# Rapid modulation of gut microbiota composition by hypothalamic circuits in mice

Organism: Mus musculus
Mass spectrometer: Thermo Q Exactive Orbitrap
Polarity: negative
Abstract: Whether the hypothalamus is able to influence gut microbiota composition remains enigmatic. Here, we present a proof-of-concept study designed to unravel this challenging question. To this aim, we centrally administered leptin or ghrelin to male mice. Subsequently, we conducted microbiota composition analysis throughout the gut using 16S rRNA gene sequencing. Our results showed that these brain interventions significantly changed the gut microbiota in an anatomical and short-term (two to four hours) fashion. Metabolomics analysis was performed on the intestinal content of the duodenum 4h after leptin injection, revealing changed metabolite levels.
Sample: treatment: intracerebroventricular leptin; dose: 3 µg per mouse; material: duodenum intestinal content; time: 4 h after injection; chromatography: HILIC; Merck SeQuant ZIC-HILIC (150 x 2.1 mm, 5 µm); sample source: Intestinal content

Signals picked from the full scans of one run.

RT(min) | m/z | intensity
7.42 | 171.0785 | 4.6e4
7.42 | 158.9921 | 3.5e4
7.48 | 135.9721 | 5.8e5
7.48 | 266.0878 | 4.4e5
7.48 | 503.1776 | 3.5e5
7.48 | 283.0782 | 3.0e5
7.48 | 124.9563 | 2.0e5
7.48 | 144.9929 | 1.3e5
7.48 | 204.1247 | 1.0e5
7.48 | 146.0187 | 1.0e5
7.48 | 90.9941 | 8.0e4
7.48 | 84.0096 | 6.2e4
7.48 | 90.9949 | 5.6e4
7.48 | 116.9084 | 5.2e4
7.48 | 146.9397 | 4.4e4
7.48 | 187.0984 | 3.9e4
7.53 | 488.1008 | 6.8e5
7.53 | 477.1761 | 3.6e5
7.53 | 207.9946 | 3.0e5
7.53 | 83.0255 | 1.7e5
7.53 | 182.9808 | 1.7e5
7.53 | 162.9835 | 1.3e5
7.53 | 109.0420 | 8.6e4
7.53 | 138.0209 | 7.7e4
7.53 | 434.0226 | 7.0e4
7.53 | 437.2671 | 4.9e4
7.53 | 82.9465 | 4.8e4
7.59 | 325.1074 | 5.3e5
7.59 | 313.0234 | 4.6e5
7.59 | 80.9630 | 4.0e5
7.59 | 236.9712 | 2.9e5
7.59 | 254.9816 | 1.6e5
7.59 | 263.1398 | 1.5e5
7.59 | 96.9610 | 8.6e4
7.59 | 113.0005 | 7.0e4
7.59 | 158.0833 | 5.7e4
7.59 | 94.0053 | 5.7e4
7.59 | 142.9829 | 3.7e4
7.64 | 160.0448 | 7.4e5
7.64 | 248.1139 | 6.8e5
7.64 | 176.8182 | 6.1e5
7.64 | 144.1041 | 4.7e5
7.64 | 126.9236 | 4.7e5
7.64 | 71.0139 | 4.4e5
7.64 | 188.0936 | 4.2e5
7.64 | 124.9255 | 4.1e5
7.64 | 180.8138 | 3.8e5
7.64 | 220.7673 | 3.5e5
7.64 | 215.0677 | 1.9e5
7.64 | 232.9855 | 1.9e5
7.64 | 91.9909 | 1.7e5
7.64 | 226.7615 | 1.5e5
7.64 | 180.0343 | 1.3e5
7.64 | 96.0099 | 1.1e5
7.64 | 152.9873 | 8.7e4
7.64 | 197.0129 | 8.1e4
7.64 | 118.0060 | 7.8e4
7.64 | 137.0255 | 5.5e4
7.64 | 90.9865 | 4.9e4
7.64 | 352.9241 | 4.0e4
7.64 | 232.9316 | 3.9e4
7.69 | 111.0100 | 7.0e5
7.69 | 318.9630 | 4.9e5
7.69 | 231.9318 | 4.9e5
7.69 | 154.9997 | 3.2e5
7.69 | 90.9810 | 2.9e5
7.69 | 320.9598 | 2.7e5
7.69 | 166.9946 | 2.7e5
7.69 | 85.0299 | 2.6e5
7.69 | 82.9723 | 2.5e5
7.69 | 210.9837 | 2.4e5
7.69 | 337.0411 | 2.3e5
7.69 | 169.0517 | 2.1e5
7.69 | 150.9989 | 1.9e5
7.69 | 130.9312 | 1.3e5
7.69 | 147.0310 | 1.1e5
7.69 | 279.2325 | 1.1e5
7.69 | 134.0008 | 1.1e5
7.69 | 274.9483 | 1.0e5
7.69 | 103.0047 | 9.9e4
7.69 | 354.9212 | 8.2e4
7.69 | 766.5422 | 8.1e4
7.69 | 118.9053 | 7.6e4
7.69 | 159.0673 | 6.7e4
7.69 | 100.0048 | 5.4e4
7.69 | 114.0208 | 4.9e4
7.69 | 292.0310 | 4.8e4
7.69 | 63.9925 | 3.5e4
7.75 | 236.0050 | 7.3e5
7.75 | 86.0000 | 6.8e5
7.75 | 239.0774 | 6.5e5
7.75 | 281.0513 | 5.6e5
7.75 | 112.9891 | 4.2e5
7.75 | 91.0268 | 2.1e5
7.75 | 174.0134 | 2.1e5
7.75 | 279.0355 | 1.6e5
7.75 | 202.1092 | 1.2e5
7.75 | 83.0142 | 1.1e5
7.75 | 182.0466 | 9.4e4
7.75 | 142.0520 | 6.7e4
